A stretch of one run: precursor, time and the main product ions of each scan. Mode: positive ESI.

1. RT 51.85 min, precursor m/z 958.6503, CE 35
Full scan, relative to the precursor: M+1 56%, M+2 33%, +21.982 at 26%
mass, Abundance
309.3135, 6
337.2601, 13
491.4550, 3
497.4659, 5
571.4663, 38
572.5681, 12
589.4540, 100
590.5312, 36

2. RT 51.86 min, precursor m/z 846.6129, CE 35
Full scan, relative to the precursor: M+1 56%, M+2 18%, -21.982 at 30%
mass, Abundance
243.1666, 9
244.2263, 3
259.2177, 4
267.2428, 3
270.2092, 3
285.3350, 7
335.2630, 90
336.3138, 17
337.2431, 11
359.3870, 5
361.3984, 35
362.4390, 7
363.3471, 3
435.5026, 4
529.2772, 7
547.4246, 11
548.5676, 10
621.4028, 25
622.5432, 17
639.4189, 100
640.4905, 52
783.1718, 3
787.5217, 4
788.7017, 4

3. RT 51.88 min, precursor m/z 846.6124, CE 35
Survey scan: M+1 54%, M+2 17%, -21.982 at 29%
mass, Abundance
261.2821, 4
267.2814, 4
285.2957, 5
287.2701, 13
333.1701, 3
335.3144, 91
336.3029, 14
337.2744, 12
359.3557, 4
361.2404, 42
363.3913, 5
491.2898, 4
497.4254, 5
527.4406, 5
529.4108, 10
541.4316, 5
547.4766, 12
548.5476, 4
565.5279, 4
621.4799, 24
622.4091, 5
639.4752, 100
640.5781, 25
667.4013, 8
783.4313, 4

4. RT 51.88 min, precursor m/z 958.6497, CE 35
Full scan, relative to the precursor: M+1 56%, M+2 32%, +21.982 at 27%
mass, Abundance
309.2670, 7
337.4125, 10
497.5090, 4
571.4673, 39
589.4114, 100

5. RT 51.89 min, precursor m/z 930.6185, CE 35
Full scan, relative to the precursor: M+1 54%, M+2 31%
mass, Abundance
309.3682, 6
337.3191, 6
571.5227, 31
589.4681, 100
733.2873, 4
885.2685, 5

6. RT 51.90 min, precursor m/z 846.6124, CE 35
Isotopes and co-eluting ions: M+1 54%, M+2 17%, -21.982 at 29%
mass, Abundance
243.1197, 6
261.2977, 4
269.2420, 9
271.2482, 4
285.3429, 6
287.2111, 13
333.2990, 3
335.2856, 72
336.2286, 14
361.3065, 29
362.4351, 5
363.2863, 3
497.2496, 4
527.4162, 4
529.4877, 6
547.4329, 11
548.4316, 3
621.5241, 16
622.5778, 7
639.4794, 100
640.4628, 35
783.3330, 4

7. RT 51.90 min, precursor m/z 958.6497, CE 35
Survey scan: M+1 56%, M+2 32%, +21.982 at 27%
mass, Abundance
309.3184, 6
337.2714, 13
477.5762, 3
491.3145, 3
497.5707, 4
571.4963, 43
572.6005, 17
589.4407, 100
590.5198, 45

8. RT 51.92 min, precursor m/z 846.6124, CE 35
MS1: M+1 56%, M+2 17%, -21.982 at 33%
mass, Abundance
261.2699, 3
267.2323, 3
269.2184, 12
285.2855, 7
287.2420, 13
335.2847, 74
336.4153, 11
337.4190, 10
359.3655, 4
361.3030, 31
362.3489, 5
363.3883, 6
527.3606, 3
529.5806, 5
547.5549, 11
555.2638, 4
621.5307, 20
622.4996, 4
639.4721, 100
640.4641, 16
667.5161, 7
699.2536, 3

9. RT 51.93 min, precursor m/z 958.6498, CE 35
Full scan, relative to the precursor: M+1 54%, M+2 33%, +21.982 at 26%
mass, Abundance
309.3340, 6
337.2715, 12
497.5800, 5
571.4394, 40
589.4249, 100

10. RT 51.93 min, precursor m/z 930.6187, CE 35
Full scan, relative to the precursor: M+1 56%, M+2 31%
mass, Abundance
337.3573, 7
491.2582, 3
497.4570, 5
515.5392, 3
571.5268, 38
589.5356, 100
715.6851, 5
733.3558, 13
830.3124, 3
911.5558, 4

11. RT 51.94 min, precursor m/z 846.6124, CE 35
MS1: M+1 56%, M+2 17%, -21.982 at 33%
mass, Abundance
243.2761, 9
285.2531, 6
287.2967, 15
335.2765, 79
336.2475, 13
337.3113, 10
359.3799, 6
361.3150, 37
362.3480, 4
528.7393, 3
529.4420, 5
547.4252, 9
548.4695, 4
555.4834, 4
621.4713, 23
622.4838, 7
639.4683, 100
640.5546, 29

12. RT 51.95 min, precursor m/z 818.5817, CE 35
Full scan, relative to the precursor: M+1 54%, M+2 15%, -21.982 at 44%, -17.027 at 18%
mass, Abundance
335.3902, 35
337.2814, 6
353.0763, 6
361.3752, 6
390.3209, 5
421.2124, 9
473.3024, 14
475.1043, 9
498.7711, 6
501.2794, 6
503.4863, 10
505.0526, 5
511.3193, 8
545.9094, 8
596.3901, 6
621.3168, 7
639.3516, 100
677.4655, 5
736.5917, 5
737.3997, 12
755.1421, 6
755.7581, 15
764.9709, 5
771.4914, 13
783.4638, 23
799.7377, 7
800.7402, 19
802.1306, 6

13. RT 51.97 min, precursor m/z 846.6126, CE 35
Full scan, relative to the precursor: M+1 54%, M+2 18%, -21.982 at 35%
mass, Abundance
259.2363, 4
261.2849, 4
267.1627, 3
269.2953, 11
285.2510, 7
287.2951, 13
335.3300, 99
336.2804, 15
337.3105, 11
359.3442, 6
361.3251, 39
362.3218, 3
363.3680, 7
405.3363, 3
475.3447, 3
497.3616, 4
529.4877, 7
547.5052, 13
548.6056, 4
565.3544, 5
621.4094, 24
622.4758, 6
639.4073, 100
640.4822, 28
667.4958, 12

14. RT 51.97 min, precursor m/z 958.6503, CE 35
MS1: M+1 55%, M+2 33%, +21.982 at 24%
mass, Abundance
309.3545, 7
337.3396, 12
497.4834, 6
571.4536, 39
589.4565, 100

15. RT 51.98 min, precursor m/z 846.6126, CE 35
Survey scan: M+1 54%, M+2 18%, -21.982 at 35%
mass, Abundance
267.3147, 4
269.3157, 9
285.2811, 6
287.2847, 11
335.2711, 86
336.2131, 13
337.3537, 9
359.4258, 4
361.2862, 31
362.3731, 7
379.1853, 3
497.2195, 4
527.3528, 4
529.5348, 9
547.5727, 12
555.3962, 3
621.4871, 22
622.4142, 8
639.4573, 100
640.4627, 29

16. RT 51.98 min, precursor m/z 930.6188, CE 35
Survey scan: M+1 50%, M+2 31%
mass, Abundance
309.1869, 5
337.2605, 7
497.5660, 4
571.4578, 32
589.4364, 100
715.7458, 5
733.3629, 6
911.8032, 5

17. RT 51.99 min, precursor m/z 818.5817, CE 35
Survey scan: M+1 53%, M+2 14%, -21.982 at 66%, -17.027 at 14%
mass, Abundance
294.3199, 4
330.4042, 3
335.3372, 24
361.3958, 10
363.4439, 9
392.9332, 3
403.3931, 7
447.3029, 4
547.3348, 6
552.3983, 4
617.1257, 4
621.3909, 15
639.4949, 100
676.2590, 3
697.6710, 5
755.7609, 15
773.3674, 8
782.9988, 18
783.8833, 3
800.2885, 19
801.2462, 6

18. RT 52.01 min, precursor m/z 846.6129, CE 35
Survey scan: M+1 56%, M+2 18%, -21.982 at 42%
mass, Abundance
259.2411, 3
261.1708, 4
269.2779, 14
285.3250, 4
335.2985, 77
336.2711, 9
337.2022, 8
359.3177, 5
361.2872, 33
362.2764, 4
363.2920, 7
497.2728, 3
527.5049, 3
529.5618, 4
547.4061, 13
555.3965, 3
621.4945, 20
622.5922, 6
639.4501, 100
640.5172, 23
667.4749, 12

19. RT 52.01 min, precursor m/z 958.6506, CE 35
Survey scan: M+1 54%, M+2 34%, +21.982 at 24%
mass, Abundance
309.3416, 7
337.4159, 10
497.5118, 5
571.4923, 40
589.4725, 100

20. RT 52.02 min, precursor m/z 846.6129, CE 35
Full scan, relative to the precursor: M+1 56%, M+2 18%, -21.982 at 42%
mass, Abundance
243.2225, 8
261.2578, 5
267.3257, 3
269.1591, 15
271.3173, 4
285.1829, 7
287.2869, 12
335.2946, 93
336.3343, 14
337.3870, 12
359.4025, 6
361.2235, 39
362.3233, 6
363.3513, 4
527.4226, 4
529.4536, 7
541.6379, 4
547.6028, 14
548.5699, 3
621.4243, 23
622.5085, 6
639.4206, 100
640.4670, 34
783.0639, 4

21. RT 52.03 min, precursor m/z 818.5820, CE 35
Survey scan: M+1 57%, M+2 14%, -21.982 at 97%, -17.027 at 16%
mass, Abundance
269.2279, 8
335.3097, 49
345.2241, 6
361.3251, 14
389.4766, 6
395.1167, 4
405.1281, 6
417.4495, 5
425.3745, 5
442.2554, 7
459.4464, 7
523.3209, 5
537.6902, 8
539.2202, 6
557.8180, 6
610.4587, 4
621.4879, 48
639.5643, 100
690.3466, 6
737.4589, 12
747.4221, 7
754.9064, 10
755.7837, 4
758.4131, 5
772.5904, 7
783.2216, 21
799.0308, 5
801.5830, 4

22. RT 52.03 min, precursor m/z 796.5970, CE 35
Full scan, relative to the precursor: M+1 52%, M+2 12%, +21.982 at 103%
mass, Abundance
309.3006, 10
337.3369, 19
497.5062, 4
571.4816, 37
589.4308, 100

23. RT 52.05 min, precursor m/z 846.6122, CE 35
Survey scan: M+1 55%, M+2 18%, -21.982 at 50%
mass, Abundance
243.2470, 9
261.1950, 4
267.2074, 4
269.2847, 13
285.3244, 5
287.3257, 16
335.3278, 77
336.2780, 9
337.2372, 7
359.2754, 4
361.3195, 28
362.3389, 5
363.3549, 8
497.3649, 5
527.4467, 4
529.4891, 6
530.5177, 3
547.4563, 10
548.5819, 3
621.4721, 20
622.5086, 7
639.4936, 100
640.5692, 22
667.6075, 13

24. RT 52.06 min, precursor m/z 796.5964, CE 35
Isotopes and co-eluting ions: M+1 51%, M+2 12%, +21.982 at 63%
mass, Abundance
309.3338, 9
337.2687, 21
497.5165, 4
571.4588, 39
589.4014, 100

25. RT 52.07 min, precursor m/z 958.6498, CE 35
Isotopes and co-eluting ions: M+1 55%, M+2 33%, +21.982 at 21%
mass, Abundance
309.2748, 7
337.3084, 11
497.5502, 5
515.4891, 4
571.5816, 37
589.4703, 100

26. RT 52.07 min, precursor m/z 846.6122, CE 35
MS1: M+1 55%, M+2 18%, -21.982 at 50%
mass, Abundance
243.2205, 5
261.2690, 5
269.2831, 13
285.3052, 7
286.7290, 6
333.3630, 5
335.2540, 99
336.3392, 23
338.3464, 4
359.1605, 4
361.2310, 42
362.2657, 9
363.2007, 4
471.5739, 3
497.1954, 5
529.7299, 9
547.5823, 10
548.5408, 3
566.4869, 4
621.4492, 21
622.5629, 11
639.4073, 100
640.5585, 51
783.0748, 4

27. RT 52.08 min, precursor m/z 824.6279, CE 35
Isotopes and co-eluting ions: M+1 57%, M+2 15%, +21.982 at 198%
mass, Abundance
269.3329, 17
287.2769, 30
313.2768, 100
361.4005, 23
519.3481, 33
520.4357, 18
545.2988, 14
546.3846, 8
599.4465, 22
617.4691, 43

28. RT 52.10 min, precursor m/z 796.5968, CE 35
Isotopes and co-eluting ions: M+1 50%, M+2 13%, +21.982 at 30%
mass, Abundance
287.3005, 3
309.3277, 11
313.3194, 21
337.3128, 17
361.3566, 3
497.4525, 3
571.5264, 36
572.4984, 9
589.4975, 100
590.4451, 23
599.4647, 5
617.3314, 28

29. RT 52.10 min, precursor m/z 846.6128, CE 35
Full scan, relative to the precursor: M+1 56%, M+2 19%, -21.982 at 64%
mass, Abundance
243.3061, 7
245.2365, 3
269.1992, 8
285.3541, 9
287.2411, 18
333.3494, 4
335.2525, 100
337.2935, 10
359.3290, 5
361.3424, 35
363.3471, 3
377.4154, 3
423.3540, 3
445.5167, 3
497.2941, 4
529.4557, 10
541.4961, 3
547.5867, 14
555.5055, 5
621.3809, 25
639.4411, 88
783.2748, 4

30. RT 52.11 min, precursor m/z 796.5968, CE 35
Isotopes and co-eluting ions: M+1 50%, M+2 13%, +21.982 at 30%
mass, Abundance
309.1815, 8
310.2663, 6
337.3192, 13
338.3157, 12
498.5164, 4
571.4619, 12
572.5928, 44
589.5762, 38
590.4948, 100

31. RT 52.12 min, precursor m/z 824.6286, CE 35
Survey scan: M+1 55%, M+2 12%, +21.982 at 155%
mass, Abundance
269.3307, 14
287.1947, 29
313.2973, 100
361.3232, 20
519.3755, 32
520.4178, 14
545.3307, 15
546.3328, 8
599.4920, 23
616.8474, 7
617.5076, 53

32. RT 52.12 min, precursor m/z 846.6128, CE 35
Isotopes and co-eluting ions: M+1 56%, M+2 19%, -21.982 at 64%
mass, Abundance
243.2735, 12
267.1272, 4
269.3239, 13
285.1909, 4
287.3606, 12
333.2390, 3
335.2660, 100
336.2704, 17
337.3676, 11
361.2930, 38
362.3145, 5
363.3373, 4
379.4011, 4
417.3246, 5
442.6925, 4
497.4938, 4
527.8212, 4
529.3671, 12
541.6399, 4
547.4396, 10
548.5238, 6
621.4141, 18
622.6088, 11
638.8699, 6
639.4992, 99
640.4406, 45
783.3339, 4
788.4274, 3

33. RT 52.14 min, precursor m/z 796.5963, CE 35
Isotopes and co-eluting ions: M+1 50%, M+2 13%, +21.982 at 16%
mass, Abundance
309.2444, 11
313.3713, 14
337.3450, 16
338.2820, 4
497.4271, 3
571.4557, 39
572.4626, 10
589.4478, 100
590.4998, 28
599.4158, 3
617.2846, 20

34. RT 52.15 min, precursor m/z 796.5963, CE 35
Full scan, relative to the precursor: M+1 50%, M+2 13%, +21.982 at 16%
mass, Abundance
309.2956, 10
310.3310, 5
337.2338, 13
338.2245, 10
571.6600, 15
572.5687, 45
589.6843, 54
590.5052, 100

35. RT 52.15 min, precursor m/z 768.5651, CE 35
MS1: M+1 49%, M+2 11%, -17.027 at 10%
mass, Abundance
337.3605, 9
485.4073, 4
501.3945, 3
571.5278, 24
587.4189, 7
589.4755, 100
669.3948, 3
705.5547, 5
722.5261, 4
723.3512, 4
732.9823, 5
750.5019, 8

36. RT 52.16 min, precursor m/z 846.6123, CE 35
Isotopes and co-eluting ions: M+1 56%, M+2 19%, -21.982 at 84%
mass, Abundance
267.2182, 4
269.2930, 8
285.2780, 5
287.2496, 15
333.3441, 7
335.3007, 64
337.3059, 10
359.2868, 5
361.3478, 28
529.3779, 6
547.5083, 7
621.4327, 21
639.4142, 100
800.6483, 4

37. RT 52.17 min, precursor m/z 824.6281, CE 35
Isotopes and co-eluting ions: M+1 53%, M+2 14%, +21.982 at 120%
mass, Abundance
269.2658, 17
287.3109, 35
313.2814, 100
361.2533, 21
519.3680, 21
520.3654, 14
545.3767, 15
546.5281, 4
599.4114, 23
617.3912, 49
760.9673, 4

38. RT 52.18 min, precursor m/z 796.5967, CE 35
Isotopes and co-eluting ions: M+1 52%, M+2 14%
mass, Abundance
309.2677, 11
313.2906, 7
337.3380, 18
497.5122, 3
571.4387, 40
572.4963, 11
589.4426, 100
590.4388, 29
617.4051, 8

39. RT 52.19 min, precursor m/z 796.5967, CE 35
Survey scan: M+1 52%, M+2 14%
mass, Abundance
309.3248, 10
310.3052, 6
337.3363, 16
338.3537, 12
571.6807, 24
572.5104, 37
589.6765, 66
590.5196, 100

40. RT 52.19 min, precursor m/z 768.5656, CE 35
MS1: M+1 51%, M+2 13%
mass, Abundance
309.2203, 4
337.2800, 9
417.0865, 4
477.3069, 7
481.4404, 10
482.2376, 4
497.7237, 3
501.4921, 12
502.5350, 3
516.1128, 4
543.5506, 3
560.9038, 4
571.5515, 50
589.0051, 11
589.6284, 100
597.8052, 4
605.2855, 6
649.4841, 7
667.3786, 4
669.3790, 7
687.4567, 25
697.8625, 4
705.3961, 4
733.5591, 7
749.3443, 6
750.2828, 4

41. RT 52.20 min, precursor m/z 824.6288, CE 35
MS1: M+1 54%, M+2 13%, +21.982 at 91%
mass, Abundance
269.2941, 8
287.3463, 38
313.2629, 100
361.4414, 17
519.2715, 14
520.4069, 6
545.2985, 6
546.2419, 5
598.9893, 5
599.5911, 23
617.3642, 55
743.4109, 3

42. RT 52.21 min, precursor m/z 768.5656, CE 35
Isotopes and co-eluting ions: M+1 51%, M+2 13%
mass, Abundance
258.1752, 3
263.2884, 9
310.3543, 6
337.0035, 4
338.3829, 4
341.1747, 3
379.2652, 4
483.4334, 8
492.3892, 5
507.8541, 7
526.7154, 5
563.3002, 3
572.4635, 22
589.2686, 18
590.4484, 100
668.1249, 4
688.1603, 11
706.4025, 7
724.1479, 12
734.0728, 3
751.1360, 12

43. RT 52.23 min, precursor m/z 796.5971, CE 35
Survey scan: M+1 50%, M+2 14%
mass, Abundance
309.2797, 11
337.3313, 19
571.4437, 39
572.5188, 10
589.4409, 100
590.5724, 27
617.3768, 5

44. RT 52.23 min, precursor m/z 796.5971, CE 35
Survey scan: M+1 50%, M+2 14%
mass, Abundance
309.2187, 13
310.2208, 4
337.3148, 22
338.2883, 9
497.5303, 3
498.4859, 3
571.5274, 40
572.4987, 34
589.4912, 100
590.4512, 74

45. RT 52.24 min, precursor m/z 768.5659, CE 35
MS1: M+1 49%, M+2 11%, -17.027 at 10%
mass, Abundance
237.2471, 3
250.3112, 4
337.1301, 8
460.5507, 4
484.2132, 6
487.5020, 5
504.7158, 5
542.4954, 3
546.4315, 8
571.2964, 5
572.6221, 26
589.4547, 45
590.4109, 100
591.0504, 7
650.2750, 4
692.3248, 7
704.7687, 5
706.5197, 12
721.4206, 6
724.2919, 21
733.9501, 6
734.6010, 3
751.1005, 15
752.2007, 5

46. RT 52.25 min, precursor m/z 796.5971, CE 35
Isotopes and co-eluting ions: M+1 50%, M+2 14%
mass, Abundance
309.2589, 9
310.3140, 9
337.2343, 14
338.4110, 10
339.3243, 9
493.4267, 3
499.5762, 3
571.6336, 8
572.4258, 17
573.4770, 49
589.5558, 23
590.6281, 61
591.5952, 100
735.3994, 3

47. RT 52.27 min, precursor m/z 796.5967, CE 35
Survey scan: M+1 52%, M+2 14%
mass, Abundance
309.2872, 11
313.3591, 3
337.2947, 18
497.4371, 4
571.4238, 38
572.5642, 11
589.4201, 100
590.5484, 26
617.3649, 3

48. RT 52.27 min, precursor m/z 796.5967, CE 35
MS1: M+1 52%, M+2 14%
mass, Abundance
309.2511, 13
337.3047, 19
338.3194, 5
497.5193, 3
571.4713, 35
572.4694, 19
589.4413, 100
590.5251, 55

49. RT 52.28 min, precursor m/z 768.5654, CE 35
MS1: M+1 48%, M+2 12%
mass, Abundance
257.2833, 12
364.2663, 5
364.8702, 19
427.7020, 23
449.1266, 11
483.5810, 22
485.3600, 40
495.3647, 9
501.0016, 31
503.6518, 6
504.4478, 18
528.5081, 12
529.7063, 20
541.8242, 10
571.3473, 65
575.2655, 14
589.6002, 100
609.5391, 12
673.7238, 8
677.6413, 7
684.8031, 55
687.3883, 43
705.4432, 47
721.5936, 9
722.5220, 25
732.7515, 18
742.0470, 15
751.8856, 15

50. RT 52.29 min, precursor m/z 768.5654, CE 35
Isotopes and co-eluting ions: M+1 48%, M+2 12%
mass, Abundance
397.2899, 4
407.2159, 4
453.1604, 4
464.1693, 9
466.3891, 4
498.4791, 4
501.5375, 3
503.7889, 3
504.4946, 4
572.6360, 5
590.3799, 100
648.6556, 4
659.4368, 3
687.4575, 5
688.1580, 3
706.4890, 4
709.1370, 3
734.1827, 4

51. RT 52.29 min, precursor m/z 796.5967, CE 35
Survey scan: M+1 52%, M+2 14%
mass, Abundance
310.3356, 5
311.3097, 4
337.1212, 10
338.3429, 12
339.3842, 9
499.4146, 4
571.5071, 8
572.4641, 21
573.5286, 46
589.5931, 20
590.5723, 47
591.5638, 100

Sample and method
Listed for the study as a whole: Physcomitrium patens, blank sample
Acquired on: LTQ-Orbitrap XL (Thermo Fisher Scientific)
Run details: organism: Physcomitrium patens; strain: Gransden; treatment: 34S treatment
Data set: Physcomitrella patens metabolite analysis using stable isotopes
